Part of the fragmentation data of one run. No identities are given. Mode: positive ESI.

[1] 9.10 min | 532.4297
mz           I
529.4280     29.22
495.4306     20.98
490.3072     18.52
459.3655     20.17
369.2022     26.34
336.1791     19.75
226.9391     18.52
197.1089     18.93
178.0228     18.10
147.1169     18.52
145.0121     18.52
144.0135     29.64
143.0136     100.00
133.0394     18.52
128.0812     18.52
121.0999     23.86
120.0152     18.52
115.0210     34.57

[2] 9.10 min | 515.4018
mz           I
513.4732     48.93
513.4090     67.04
512.5084     65.97
477.3876     52.15
476.3097     52.15
471.3560     51.07
458.2442     47.88
426.8088     77.64
363.7839     55.32
331.1002     50.00
324.8535     51.07
318.8013     50.00
303.8244     52.15
231.0261     53.17
143.0124     100.00
116.0259     57.47
115.0183     69.14
88.0262      68.07

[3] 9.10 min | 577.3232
mz           I
575.4451     13.28
575.3892     14.06
539.6480     12.70
535.3860     10.35
535.2921     9.57
534.3847     9.77
447.1954     9.38
411.0841     10.16
410.1439     12.89
409.1482     46.88
242.9551     36.72
240.9572     100.00
224.8838     9.18
193.1166     9.38
188.9470     17.38
178.9242     9.77
168.9373     12.50
158.9558     9.18

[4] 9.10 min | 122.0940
mz           I
122.0932     27.98
120.0806     13.70
108.0743     30.96
107.0714     100.00
106.0644     51.17
93.0561      23.80
92.0479      22.02

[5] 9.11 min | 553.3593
mz           I
551.6299     57.32
551.4036     39.99
551.3597     56.93
550.6241     100.00
528.2787     20.39
485.3308     18.85
369.2099     19.23
298.3432     30.00
282.2436     17.31
265.2076     18.85
245.1458     21.15
238.1411     18.08
190.0915     19.62
145.1631     23.07
137.0589     16.54
120.0872     19.23
117.9570     18.46
65.9216      16.92

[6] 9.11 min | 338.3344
mz           I
308.1312     79.05
277.1772     61.28
277.1308     75.83
266.0284     70.95
255.8973     70.95
236.1488     70.95
210.1264     66.11
201.8626     62.89
197.1145     61.28
196.1042     64.50
194.0887     62.89
180.1162     100.00
175.1240     80.66
167.1414     62.89
167.0822     74.17
149.1202     83.89
135.1131     61.28
114.1341     100.00

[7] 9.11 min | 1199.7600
mz           I
1199.7615    34.47
1025.6344    4.64
922.5560     4.47
786.3384     4.71
732.4276     4.39
729.2960     4.80
687.4293     5.85
686.4355     14.23
685.4293     13.09
540.3970     4.39
539.3882     9.59
538.3937     35.21
537.3909     100.00
419.1826     4.47
345.1500     4.31
220.1752     6.83
219.1673     9.27
219.0952     4.64

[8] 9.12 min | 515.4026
mz           I
513.4136     55.27
449.2612     25.29
355.1994     25.88
336.7968     28.25
329.1409     28.25
271.2383     25.29
229.1186     25.88
161.0291     34.11
150.1358     34.11
144.0230     57.08
143.0163     100.00
133.0943     24.71
119.0200     29.42
115.0216     61.18
105.0718     30.00
105.0006     27.64
95.0910      31.18
89.0019      30.59

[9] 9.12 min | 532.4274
mz           I
493.3428     14.43
491.3266     15.92
443.2646     11.94
371.2520     13.43
345.1988     13.43
318.7949     12.68
315.2192     11.44
241.0345     12.19
163.1516     11.19
161.0219     13.93
145.0202     17.41
143.0150     100.00
133.0267     18.91
119.0188     12.44
117.0144     13.18
115.0207     20.90
107.0623     11.44
45.9340      14.18

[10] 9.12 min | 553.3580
mz           I
551.6279     100.00
551.3357     34.55
550.6263     66.50
527.8590     25.12
513.3541     30.37
511.3874     43.97
472.9371     23.03
425.2199     23.56
396.3604     25.12
313.1732     23.56
303.9812     28.27
299.3420     25.12
298.3483     33.50
258.2338     25.66
248.2632     31.42
166.0833     27.76
149.1376     28.78
149.0938     26.71

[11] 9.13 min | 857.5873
mz           I
832.5118     22.17
813.5886     26.51
785.5877     27.83
761.5972     21.30
757.5164     31.30
756.5070     100.00
755.6155     22.61
755.5071     88.67
525.3514     23.47
482.2236     20.43
342.1804     22.17
341.2863     23.05
329.2095     21.30
280.2448     28.69
163.9305     22.61
160.1201     21.74
143.0156     20.43
122.0937     22.61

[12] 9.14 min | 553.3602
mz           I
551.6331     66.26
551.6022     42.60
551.4153     46.14
551.3569     28.39
550.6214     100.00
536.5152     26.03
536.4323     30.76
513.4214     33.72
511.4199     27.22
509.4058     25.44
453.9571     29.59
445.2673     28.39
299.0568     26.03
250.0135     30.18
175.9026     27.81
161.0865     30.18
133.9844     27.22
118.0720     29.59

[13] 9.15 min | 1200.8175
mz           I
686.4358     13.77
685.4358     14.12
540.3983     5.64
539.3905     15.81
538.3957     39.11
537.3946     100.00

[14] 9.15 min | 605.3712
mz           I
561.4229     21.91
545.3384     20.32
544.4231     19.52
538.3939     55.76
537.3963     100.00
535.4370     17.93
486.2848     17.53
439.2065     18.73
416.3040     23.51
312.1986     17.13
303.3055     17.53
285.0135     16.74
218.9838     17.93
209.0265     19.13
180.9594     22.31
162.9308     20.72
157.1248     17.53
131.0861     17.13

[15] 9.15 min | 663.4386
mz           I
661.5974     25.00
661.4234     26.46
620.4811     25.00
608.4113     37.26
607.3900     80.37
583.4161     24.02
552.3271     50.49
551.3328     85.79
538.4210     49.51
496.2662     24.02
495.2652     100.00
439.1996     37.26
404.1419     23.54
384.1683     29.42
383.1432     48.54
346.1608     23.54
311.2969     24.02
292.0695     24.02

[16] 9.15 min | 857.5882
mz           I
757.5048     47.58
756.4968     50.29
755.4899     100.00
754.5034     15.15
728.2081     15.76
727.5010     20.00
656.2736     20.00
577.2739     13.94
569.6382     13.94
537.3911     17.27
511.3277     24.55
415.9467     14.55
344.2128     17.88
310.8391     16.97
249.2117     13.64
231.2207     13.64
176.1429     17.88
153.0154     13.94

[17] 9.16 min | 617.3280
mz           I
579.3328     21.74
578.3321     23.11
577.3351     36.52
411.1428     13.29
409.1409     45.09
329.1060     15.41
259.1595     11.18
243.9597     13.54
242.9543     47.71
241.9618     11.68
240.9590     100.00
230.9987     13.66
222.9922     12.79
222.9492     11.68
186.9433     14.28
182.9408     13.79
168.9377     15.91
162.9406     14.40

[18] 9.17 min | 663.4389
mz           I
663.4418     26.20
609.3925     19.79
607.3831     41.70
553.3280     18.71
552.3307     18.98
551.3264     100.00
496.2610     15.25
495.2632     50.24
488.3673     20.85
440.1967     18.71
345.1601     25.12
333.1001     16.85
329.1775     16.85
306.8968     14.17
278.0604     14.44
236.9548     16.58
177.1190     13.90
118.9322     15.25

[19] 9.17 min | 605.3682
mz           I
603.4038     22.14
601.9841     10.95
596.1673     10.71
569.4386     11.66
565.4417     18.57
562.3600     10.95
539.3868     16.19
538.4021     37.87
537.3950     100.00
491.3056     11.90
391.3051     13.33
315.8845     10.47
289.1040     12.38
270.9409     10.71
216.9976     15.48
158.9639     11.43
110.1008     11.19
94.0652      10.71

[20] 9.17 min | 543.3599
mz           I
541.4397     55.13
540.3979     100.00
539.3990     55.76
404.1469     66.02
342.9583     53.86
331.1032     79.49
330.0954     89.11
329.1014     82.03
292.0932     35.89
262.0416     35.25
241.1338     35.89
236.9609     60.89
227.0719     35.89
222.9902     44.87
218.9978     44.87
190.9698     39.75
164.9338     46.14
162.9338     38.45

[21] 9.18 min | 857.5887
mz           I
814.6008     18.73
813.5767     29.79
790.3957     18.30
757.5044     39.99
756.5094     50.63
756.4745     63.43
755.4993     100.00
701.4591     30.64
511.0036     17.87
461.4385     17.87
305.1176     23.83
262.8994     20.85
245.0159     17.44
243.1284     23.83
175.0009     19.15
173.1338     18.30
145.0079     17.87
144.0173     18.30

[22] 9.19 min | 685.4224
mz           I
683.4456     56.02
682.1144     44.80
541.0797     34.42
539.3906     32.79
538.3867     36.79
537.3978     100.00
525.8497     32.79
494.7395     38.42
445.8344     59.21
445.0530     34.42
413.2839     35.20
343.0283     32.79
285.0135     43.20
264.8878     33.60
230.9937     36.79
171.1091     46.42
168.1006     33.60
149.0600     32.79

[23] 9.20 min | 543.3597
mz           I
540.3834     50.24
510.3378     26.54
509.1471     28.91
403.1393     31.27
332.0982     22.75
331.1183     31.27
329.1051     100.00
259.0249     22.75
233.0133     24.17
225.0091     28.91
204.2060     27.95
202.9715     23.22
182.9350     22.75
149.1305     23.22
142.8278     27.49
140.9501     30.81
114.0112     26.54
109.1110     29.86

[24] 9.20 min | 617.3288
mz           I
579.3340     11.96
578.3289     15.37
577.3374     48.88
410.1424     9.70
409.1473     24.18
329.1058     11.08
287.0669     8.81
261.0405     8.81
259.0249     8.56
242.9560     37.92
241.9643     12.09
240.9590     100.00
234.9552     9.32
222.9459     14.11
186.9498     8.18
170.9327     13.48
168.9367     8.44
162.9355     10.71

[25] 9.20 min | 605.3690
mz           I
603.3787     20.78
563.4484     16.55
539.4199     13.96
538.3960     53.56
537.3897     100.00
443.4253     14.61
436.2539     12.99
387.7382     16.88
322.1054     14.93
282.1678     13.31
263.1511     15.59
259.0341     15.59
234.9522     12.99
213.1649     15.91
182.8896     15.26
162.9348     26.95
137.1316     13.31
134.9471     12.34

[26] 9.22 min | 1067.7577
mz           I
555.3846     21.78
554.3633     33.47
553.3721     100.00
551.4070     23.39
544.3492     9.48
538.3966     13.71
538.2597     10.28
537.3943     42.53
447.7238     10.08
436.8033     9.07
329.2194     9.27
313.1796     40.92
312.1707     9.68
255.1413     12.10
226.9528     9.27
222.7525     8.87
143.0150     9.07
105.0109     9.27

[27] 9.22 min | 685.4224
mz           I
683.4517     71.91
682.5102     38.54
682.4374     44.80
669.4540     37.51
640.3761     46.90
589.3159     42.71
539.3950     39.60
538.3848     61.46
537.3938     100.00
479.2660     42.71
359.0444     41.67
317.1170     40.64
311.7910     41.67
247.0266     43.77
246.8765     41.67
191.1504     64.62
173.0790     38.54
164.9263     40.64

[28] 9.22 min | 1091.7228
mz           I
690.9652     5.91
581.3190     6.72
580.3357     19.81
579.3303     47.39
578.3361     34.06
577.4094     9.50
577.3339     100.00
537.3938     20.63
476.6769     5.56
411.1406     11.93
410.1469     15.19
409.1453     42.19
265.9507     5.45
242.9561     14.60
241.9646     7.53
240.9586     15.76
174.9326     5.91
163.1520     6.95

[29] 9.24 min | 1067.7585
mz           I
899.5995     10.83
556.3712     11.74
555.4335     10.38
555.3778     18.29
554.3743     37.01
553.3734     100.00
551.4178     24.38
539.4159     11.29
538.3963     17.83
537.4568     10.83
537.4014     40.87
526.9603     13.10
409.1717     12.41
402.8111     11.51
400.4059     11.06
313.2550     12.19
313.1821     31.37
143.0188     11.06

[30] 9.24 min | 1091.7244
mz           I
618.3371     5.91
580.3415     15.66
579.3274     53.81
578.3372     30.44
577.3349     100.00
538.3932     7.98
537.4292     6.70
537.3868     4.83
536.6234     5.71
411.1462     13.70
410.1517     6.21
409.1466     34.38
252.2091     5.02
242.9612     5.71
240.9575     17.93
225.7903     5.42
158.9566     4.93
108.0121     5.42

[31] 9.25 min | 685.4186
mz           I
629.3535     44.88
575.7454     48.71
552.8622     56.43
538.4230     44.88
538.4034     56.43
537.4080     100.00
537.3729     82.05
533.3718     44.88
505.3465     44.88
470.1157     70.52
469.0424     57.72
441.1949     46.17
289.0639     56.43
230.9155     57.72
171.1000     65.38
157.0751     55.14
135.8831     51.29
117.0945     51.29

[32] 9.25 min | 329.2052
mz           I
252.9683     51.81
239.0063     73.73
206.9660     48.17
204.9798     62.06
200.1395     46.70
194.9195     46.70
182.9415     65.67
180.9479     83.94
168.9433     56.20
162.9354     100.00
148.9728     40.87
148.9250     43.80
146.9525     48.17
146.9308     58.40
136.9389     46.00
134.9400     58.40
116.9296     68.60
66.9391      45.26

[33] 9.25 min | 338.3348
mz           I
329.2069     45.87
296.1935     51.37
240.1431     39.45
236.9889     33.94
230.8640     34.86
216.9872     100.00
197.0905     43.12
196.1109     46.78
187.1703     33.94
184.8574     41.28
180.9747     50.44
149.1356     38.53
148.9534     39.45
144.9577     39.45
126.9513     38.53
110.9716     42.21
110.0676     41.28
100.0792     44.95

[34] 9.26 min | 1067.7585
mz           I
556.3592     26.22
555.4570     13.78
555.3808     14.87
554.3756     35.94
553.3729     89.45
551.4743     12.71
551.3769     20.81
538.3970     16.76
537.4479     13.78
537.3981     100.00
410.8436     13.51
350.9066     12.71
315.1718     12.16
314.1849     13.78
313.1818     21.35
175.1510     13.24
158.9689     12.98
105.0006     12.43

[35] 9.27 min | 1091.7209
mz           I
610.0687     8.78
580.3279     26.51
579.3287     64.70
578.3345     63.62
577.3335     100.00
577.1090     9.87
553.3903     8.59
538.3906     11.52
493.2840     10.42
411.1460     12.25
411.0857     8.41
410.1512     26.32
409.1441     31.45
403.9897     8.78
399.0284     10.42
240.9577     47.90
168.0129     9.51
143.0110     10.78

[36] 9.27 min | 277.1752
mz           I
246.1231     46.24
243.1625     38.72
218.0926     53.76
216.9770     45.17
216.9506     50.54
216.9213     44.09
214.9471     40.87
195.9071     38.72
190.9329     38.72
182.9407     48.39
162.9638     51.61
156.8906     53.76
146.9968     61.28
145.9658     53.76
144.9555     100.00
126.9550     54.83
110.9756     44.09
108.0450     37.65

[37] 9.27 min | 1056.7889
mz           I
540.4017     15.25
539.3953     49.68
538.3957     100.00
537.3944     71.88

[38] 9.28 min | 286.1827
mz           I
284.3275     45.83
240.1852     51.03
227.1342     44.80
215.8637     58.35
213.0800     46.88
188.0773     55.22
185.1189     100.00
176.9093     51.03
175.8598     43.75
162.9963     43.75
162.9760     46.88
152.9435     42.70
148.8992     47.92
146.9514     43.75
146.0808     42.70
144.8972     44.80
128.9749     46.88
126.9511     46.88

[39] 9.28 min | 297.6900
mz           I
250.9010     33.72
234.9964     48.83
219.0159     30.81
216.9861     50.59
214.9114     27.32
213.1178     29.08
202.0070     25.59
201.0070     25.00
198.9703     25.59
195.8620     27.32
182.9967     25.00
162.9690     40.11
145.9605     25.59
144.9625     100.00
140.0437     27.91
128.9870     37.21
126.9525     68.02
110.8809     25.59

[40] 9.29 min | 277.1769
mz           I
262.9341     40.67
245.9007     26.66
232.9271     42.68
216.9815     36.01
198.9724     57.32
191.9430     34.01
188.9600     28.66
187.9354     26.66
178.9429     29.32
172.9134     35.33
156.9644     34.67
153.0715     34.01
149.0523     32.67
144.9577     48.66
140.9095     36.01
126.9544     100.00
111.9482     34.67
104.0500     28.66

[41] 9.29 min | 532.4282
mz           I
451.1526     25.49
403.1794     39.99
385.1721     100.00
348.9955     30.49
318.1551     33.50
253.0051     40.99
234.9929     36.01
216.9837     80.52
214.9406     30.00
173.1778     25.00
162.9735     28.49
145.0218     25.00
144.9591     37.99
143.0138     61.52
132.9770     27.00
123.1073     25.00
109.1003     26.49
107.0477     26.00

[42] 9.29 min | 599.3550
mz           I
537.3436     24.87
468.4671     29.54
443.1809     24.35
403.1855     68.90
387.1727     36.79
386.1749     27.47
385.1702     93.26
370.7990     24.87
359.1637     39.38
275.8205     31.62
234.9931     80.81
219.1722     23.83
218.9805     24.87
216.9838     100.00
198.9683     41.97
182.9402     32.64
180.9838     25.90
144.9672     44.04

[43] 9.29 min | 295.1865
mz           I
251.1628     39.01
232.9149     41.46
225.1378     37.40
223.1680     44.73
216.9818     62.60
205.9126     40.65
198.9716     49.58
158.9248     60.99
158.8856     42.29
146.9650     43.09
145.9677     47.14
144.9643     67.48
133.0206     39.01
126.9497     100.00
114.0470     37.40
105.0288     35.77
65.9039      38.21
62.0484      43.09

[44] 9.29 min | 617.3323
mz           I
579.3365     47.83
404.9893     42.04
331.1121     47.83
304.0988     42.75
242.9590     51.46
240.9612     65.92
234.9908     87.70
234.9531     39.14
224.9542     46.39
222.9920     100.00
219.1695     60.16
194.9368     39.84
188.9928     42.04
182.9411     40.58
180.9374     76.81
163.0141     39.84
110.9729     59.42
52.0384      39.84

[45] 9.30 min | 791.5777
mz           I
731.3512     66.41
714.0950     39.70
534.8889     35.89
534.3907     77.88
534.3488     54.98
451.7911     42.75
450.7901     89.31
450.2830     100.00
447.7304     39.70
416.8349     37.40
385.1697     55.71
367.1783     36.65
366.7018     74.80
366.2141     35.11
282.2204     41.99
234.9944     62.60
220.9288     38.94
194.9132     40.45

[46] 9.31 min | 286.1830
mz           I
276.8197     51.07
264.8612     54.35
245.1834     55.42
225.1498     68.46
218.8804     100.00
214.9134     55.42
213.1498     59.77
192.8845     46.73
189.8640     46.73
178.9297     51.07
176.9437     47.83
173.0548     66.31
171.0914     63.04
161.0481     52.20
144.9667     76.07
135.8755     52.20
116.9648     55.42
105.0738     47.83

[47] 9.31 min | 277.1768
mz           I
244.1218     44.75
233.9520     52.39
221.9269     62.84
216.9823     44.75
214.9277     50.49
202.1117     49.51
192.8790     48.56
184.1375     46.66
182.9860     46.66
169.9184     57.13
162.9865     49.51
160.9319     45.70
147.9560     41.89
147.9294     51.42
146.9554     42.85
144.9636     100.00
138.0301     57.13
126.9490     55.22

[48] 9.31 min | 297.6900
mz           I
253.0296     37.26
234.9975     68.41
232.9261     24.52
230.9386     25.46
219.0125     36.79
216.9830     66.50
198.9714     66.99
184.0240     22.17
166.1369     25.00
162.9722     56.59
158.9248     66.99
144.9581     100.00
128.9839     31.13
127.0091     25.00
126.9527     63.67
112.9698     22.17
111.9735     25.00
110.9745     25.00

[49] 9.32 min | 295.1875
mz           I
235.0040     79.10
232.9289     46.36
219.0630     50.93
216.9855     73.63
214.9132     100.00
206.8849     52.73
194.0334     47.27
186.9194     54.54
164.9155     58.20
162.9736     47.27
158.9252     70.02
156.8949     47.27
153.8878     47.27
152.9239     48.19
144.9621     67.29
140.9200     67.29
126.9520     92.72
84.9647      50.93

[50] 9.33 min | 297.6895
mz           I
244.2089     25.59
237.9110     31.62
234.9951     65.14
232.9285     35.35
216.9837     33.96
214.9158     28.37
202.1117     24.65
201.0084     24.65
198.9842     25.12
170.9222     24.18
162.9738     100.00
162.9303     25.59
158.9280     89.31
157.9312     26.98
144.9614     91.16
140.9180     96.29
128.9478     28.37
126.9537     30.22

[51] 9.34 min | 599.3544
mz           I
463.2390     21.42
404.1856     25.56
403.2529     22.56
403.1798     60.89
386.1692     24.44
385.1717     100.00
343.3666     19.18
302.1306     24.44
287.0358     19.18
254.9401     18.80
252.9988     28.56
231.9015     18.04
216.9840     89.45
191.1745     20.68
162.9725     26.32
158.9283     30.44
144.9632     41.72
110.9690     18.42

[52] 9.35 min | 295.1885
mz           I
252.9989     50.00
245.0619     33.54
235.0002     43.43
232.9247     48.02
230.8872     33.54
214.9156     90.14
204.9294     55.27
202.1089     32.23
198.9700     53.96
191.0341     31.57
186.9153     46.70
175.8968     34.86
169.0486     34.86
162.9735     51.32
158.9296     75.63
144.9619     100.00
140.9158     80.91
127.9597     32.23

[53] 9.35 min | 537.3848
mz           I
537.3914     100.00
403.1891     36.33
385.1583     20.57
377.1657     15.49
374.7691     16.05
369.1913     15.49
356.2090     16.91
337.1620     14.65
321.1481     20.28
305.8788     17.75
216.9776     20.85
202.1104     34.64
196.8969     17.19
175.9919     14.65
166.9616     15.77
158.9263     14.93
140.9191     14.37
85.0675      14.37

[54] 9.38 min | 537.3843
mz           I
505.7209     67.87
474.9955     70.23
463.3125     66.67
461.2370     65.47
458.1218     61.90
456.7851     64.27
432.6772     73.80
410.6655     63.10
404.4854     70.23
400.8150     65.47
399.7160     70.23
387.8318     63.10
276.8831     64.27
216.9857     76.20
202.1087     100.00
186.9247     66.67
123.1229     63.10
53.9043      66.67

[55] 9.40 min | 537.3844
mz           I
535.3304     77.47
521.9132     84.52
499.9280     85.95
436.3451     78.90
396.9355     87.34
375.4134     85.95
363.8495     91.56
360.2630     73.25
324.7038     74.69
304.1654     78.90
301.2669     76.08
218.2247     73.25
214.9148     100.00
173.0682     95.78
169.1085     80.30
158.9282     71.86
131.0335     73.25
122.0960     83.12

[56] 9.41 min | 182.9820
mz           I
181.0797     43.36
178.9220     25.66
159.9641     33.62
148.9530     29.20
143.0620     36.28
140.9523     46.90
127.8834     28.32
126.9712     28.32
118.9408     15.93
116.9693     33.62
116.9370     26.54
115.9790     20.35
113.9623     34.52
111.9674     16.81
101.9534     35.40
100.9850     17.70
98.9631      34.52
97.9690      100.00

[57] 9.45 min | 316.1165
mz           I
290.8901     40.67
280.0952     37.28
270.1256     47.46
260.0578     100.00
234.9989     42.38
219.9010     40.67
216.9845     51.71
204.9432     39.82
198.9726     36.45
196.8917     43.21
185.9356     36.45
174.9015     76.27
173.9387     36.45
167.0262     38.99
163.1162     37.28
123.1164     49.15
105.0454     48.32
102.0942     47.46

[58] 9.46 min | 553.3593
mz           I
472.2756     46.73
460.7929     46.73
446.2041     48.90
440.7851     61.96
433.9453     46.73
431.4860     45.65
419.1350     46.73
412.7498     65.23
411.9495     55.42
343.9061     50.00
331.2063     45.65
324.0372     46.73
232.9368     45.65
167.0365     53.27
140.9878     47.83
133.9638     58.69
127.8857     55.42
115.9576     100.00

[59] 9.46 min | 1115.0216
mz           I
950.5228     9.34
922.0210     9.11
891.4375     10.02
861.3699     10.02
836.1866     8.89
814.5777     9.56
788.6280     11.39
788.3206     12.52
198.0412     10.48
197.1124     12.07
196.0339     43.29
195.0343     13.44
194.0343     100.00
189.9879     9.34
139.8251     10.25
114.1004     11.85
103.0658     10.02
46.9883      9.34

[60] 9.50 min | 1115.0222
mz           I
936.4674     12.16
922.0754     10.81
204.0337     10.58
197.0228     10.14
196.0303     53.17
195.8875     12.61
195.0265     16.44
194.0336     100.00
192.0189     11.94
189.9988     11.71
176.0398     11.71
176.0213     14.64
146.0427     14.18
123.0745     10.14
105.9798     9.46
96.0094      11.04
66.9341      9.46
48.0172      10.58

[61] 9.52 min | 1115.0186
mz           I
1056.8175    9.55
968.4566     10.55
928.4982     9.05
927.0735     9.05
911.9426     9.55
384.1559     8.54
370.3589     17.83
224.2162     12.56
202.0186     10.80
197.0344     8.04
196.0323     33.91
195.0363     9.55
194.0715     8.04
194.0335     100.00
193.1198     13.06
192.0186     12.06
71.0586      8.04
66.8901      9.80

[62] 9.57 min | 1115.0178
mz           I
889.1614     11.94
832.7354     9.95
774.3714     9.95
382.9667     10.94
204.0235     10.70
202.0185     9.70
196.0333     30.59
195.8426     9.20
194.0342     100.00
193.1114     10.70
192.0180     18.16
190.0067     9.70
188.2003     9.45
150.9808     13.18
149.0160     19.40
112.9593     10.45
101.0069     10.70
90.0302      10.20

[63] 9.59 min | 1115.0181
mz           I
954.3735     7.37
922.0165     8.84
885.5811     8.42
856.5800     9.05
650.9449     7.37
509.7304     10.53
363.1018     8.84
204.0351     10.53
202.0215     8.00
197.0356     13.48
196.0344     43.58
195.0317     7.58
194.0345     100.00
176.0185     7.79
174.9902     6.74
159.0967     10.95
148.9821     9.69
82.0294      12.63

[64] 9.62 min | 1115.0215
mz           I
930.6407     9.42
911.2879     11.96
847.1401     10.18
708.0564     8.40
685.4082     9.16
300.0106     9.16
225.2069     8.14
219.0015     10.94
196.0309     23.41
195.0336     18.07
194.1058     16.28
194.0343     100.00
193.0812     8.65
176.0297     13.49
170.8913     9.16
148.9773     8.40
146.9677     10.43
119.0102     9.42

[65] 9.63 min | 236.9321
mz           I
206.1759     41.75
205.9073     37.35
204.8776     49.44
201.9196     83.50
199.9307     59.33
198.9216     46.14
195.9154     38.45
184.9110     42.85
183.9137     86.82
177.9197     53.86
174.9823     43.95
165.9068     38.45
160.9499     46.14
153.0250     59.33
150.9613     51.66
134.9146     45.04
132.9658     37.35
122.9728     100.00

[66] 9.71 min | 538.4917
mz           I
519.8049     57.56
477.7495     65.15
449.8519     75.77
442.5071     59.09
438.9637     100.00
424.4772     77.30
409.9355     62.12
395.4727     80.29
387.7963     54.53
386.4570     54.53
359.0623     59.09
337.3668     78.76
312.8559     69.71
203.1404     57.56
196.8607     56.06
189.9766     62.12
130.9650     65.15
102.9445     66.64

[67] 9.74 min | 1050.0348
mz           I
1023.9803    36.65
990.9655     22.90
943.9674     19.08
930.4525     18.32
922.0061     23.67
856.2654     28.25
840.6929     34.35
806.2535     19.08
793.8398     20.61
677.3602     19.08
652.7184     40.45
517.4120     32.06
396.9552     42.75
152.9881     29.76
142.9990     25.95
130.0647     42.75
129.0548     100.00
92.1255      40.45

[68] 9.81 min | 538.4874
mz           I
453.7861     74.12
432.8132     72.41
417.8800     68.95
411.9527     70.70
396.4828     89.65
389.0002     68.95
375.6827     75.88
369.8569     100.00
340.9147     72.41
332.9248     77.59
321.9298     68.95
313.8457     72.41
276.2802     89.65
234.0098     81.05
229.9205     79.30
225.1976     70.70
223.9002     72.41
116.9885     68.95

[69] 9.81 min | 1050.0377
mz           I
1007.9977    33.67
944.0263     41.85
942.4990     54.10
900.1748     39.79
858.6713     32.64
827.2589     43.87
746.7345     38.77
744.8104     36.74
680.5852     32.64
672.6483     31.64
667.7635     35.72
576.8514     42.85
444.0866     41.85
183.0749     41.85
143.0083     42.85
133.9797     37.74
129.0487     100.00
114.1023     45.92

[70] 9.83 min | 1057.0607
mz           I
1022.9670    37.50
945.0547     35.01
945.0071     23.33
943.9857     100.00
940.5940     36.67
897.5795     32.50
875.4572     22.50
845.0029     24.17
822.5146     23.33
817.0722     23.33
803.5480     38.33
791.6928     29.17
555.2261     25.00
502.8466     31.67
329.2563     28.34
261.1140     35.01
140.0580     45.83
86.8705      60.01

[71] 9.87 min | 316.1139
mz           I
260.1501     50.00
260.0574     100.00
257.0932     50.98
251.9270     52.98
250.1579     48.00
244.0568     64.01
242.0677     43.99
215.0489     43.99
197.0822     64.99
171.0109     45.00
153.0717     50.00
146.0762     49.00
145.1107     45.00
145.0628     45.00
128.0058     75.98
123.0777     52.98
119.0905     50.00
114.0132     50.98

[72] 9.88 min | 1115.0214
mz           I
1037.8220    12.71
952.5355     15.98
929.8207     18.03
915.6909     18.85
863.6019     11.07
799.6037     20.50
723.7662     11.88
603.9136     15.58
204.0322     15.58
197.0535     15.16
196.0316     34.42
195.0330     10.66
194.0342     100.00
192.0287     13.11
176.0132     11.88
149.0088     12.71
125.9102     18.44
59.8929      15.98

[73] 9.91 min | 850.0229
mz           I
807.9938     100.00
807.9156     37.65
732.6554     54.83
686.7425     55.91
681.6663     31.18
676.9611     50.54
675.9620     45.17
672.7368     34.40
626.7875     38.72
625.6420     40.87
602.2126     49.46
579.6807     30.10
560.1381     44.09
534.2529     43.02
490.9342     52.69
451.9434     37.65
339.9162     50.54
115.0356     56.98

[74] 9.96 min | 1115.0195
mz           I
1115.0164    18.51
884.9233     14.56
834.0861     18.90
780.1761     14.56
728.7224     17.32
610.0529     16.54
606.1215     20.08
512.8806     20.86
440.0069     18.90
433.1450     14.56
211.9921     15.36
203.1319     14.17
197.0339     22.44
196.0351     35.03
195.0997     19.69
195.0252     14.97
194.0354     100.00
176.0158     15.36

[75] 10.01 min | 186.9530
mz           I
174.9846     54.64
172.9580     70.12
171.0888     32.98
164.9104     29.91
159.1142     38.13
156.9623     29.91
147.9078     45.36
134.9771     44.34
130.9447     43.31
128.9662     48.46
128.9278     40.21
118.9670     38.13
116.9652     44.34
106.9596     32.98
105.9247     19.59
104.8886     38.13
100.9301     100.00
97.9633      39.18

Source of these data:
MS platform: maXis
Preparation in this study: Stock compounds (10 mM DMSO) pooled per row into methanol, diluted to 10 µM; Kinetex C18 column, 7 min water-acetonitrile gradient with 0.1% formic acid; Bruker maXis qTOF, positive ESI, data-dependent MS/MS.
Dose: 10 µM
Extract: methanol
Run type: standard
Dataset: NIH Pharmacologically Active Library
Accession: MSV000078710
